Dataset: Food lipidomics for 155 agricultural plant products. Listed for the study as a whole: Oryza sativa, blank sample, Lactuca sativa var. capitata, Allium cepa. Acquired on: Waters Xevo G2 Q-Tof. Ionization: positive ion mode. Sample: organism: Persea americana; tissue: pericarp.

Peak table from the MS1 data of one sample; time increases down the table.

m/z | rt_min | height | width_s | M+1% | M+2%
460.4093 | 2.93 | 6.3e2 | 7 | - | -
187.1271 | 2.93 | 5.5e2 | 5 | - | -
602.4284 | 2.95 | 2.6e3 | 9 | - | -
433.3296 | 2.95 | 1.5e3 | 6 | - | -
441.3751 | 2.95 | 1.5e3 | 6 | - | -
411.3431 | 2.95 | 1.3e3 | 4 | - | -
665.4884 | 2.95 | 4.5e2 | 10 | - | -
400.3391 | 2.98 | 2.6e3 | 4 | - | -
321.2797 | 2.98 | 1.4e3 | 8 | - | -
664.4742 | 2.98 | 8.7e2 | 12 | - | -
419.3262 | 2.98 | 7.6e2 | 6 | - | -
443.3779 | 2.98 | 4.6e2 | 8 | - | -
655.4716 | 2.98 | 4.5e2 | 10 | - | -
102.0922 | 2.98 | 4.5e2 | 9 | - | -
310.3078 | 3.00 | 1.1e3 | 6 | - | -
756.5145 | 3.00 | 9.8e2 | 4 | - | -
445.3701 | 3.00 | 6.8e2 | 10 | 48 | -
443.3861 | 3.00 | 5.5e2 | 6 | - | -
813.5192 | 3.02 | 1.7e3 | 5 | 37 | -
444.4023 | 3.02 | 7.7e2 | 5 | - | -
427.3505 | 3.03 | 1.5e3 | 5 | - | -
808.5630 | 3.03 | 1.4e3 | 6 | - | -
829.5056 | 3.03 | 1.2e3 | 5 | 56 | -
421.3623 | 3.03 | 1.2e3 | 3 | - | -
773.5186 | 3.03 | 8.0e2 | 4 | - | -
359.3167 | 3.03 | 5.8e2 | 5 | - | -
826.5481 | 3.03 | 5.2e2 | 5 | - | -
467.3714 | 3.03 | 5.0e2 | 3 | - | -
655.4595 | 3.03 | 4.8e2 | 6 | - | -
435.3349 | 3.04 | 1.1e3 | 1 | - | -
444.3750 | 3.04 | 9.9e2 | 10 | - | -
970.6025 | 3.04 | 9.6e2 | 8 | - | -
465.3477 | 3.04 | 8.0e2 | 6 | - | -
794.5292 | 3.04 | 2.6e3 | 7 | 44 | -
808.5511 | 3.04 | 1.5e3 | 5 | - | -
971.6206 | 3.04 | 7.6e2 | 4 | - | -
372.2589 | 3.04 | 5.3e2 | 1 | - | -
395.2828 | 3.04 | 4.4e2 | 6 | - | -
190.9602 | 3.05 | 1.4e3 | 11 | - | -
651.5035 | 3.05 | 1.3e3 | 13 | - | -
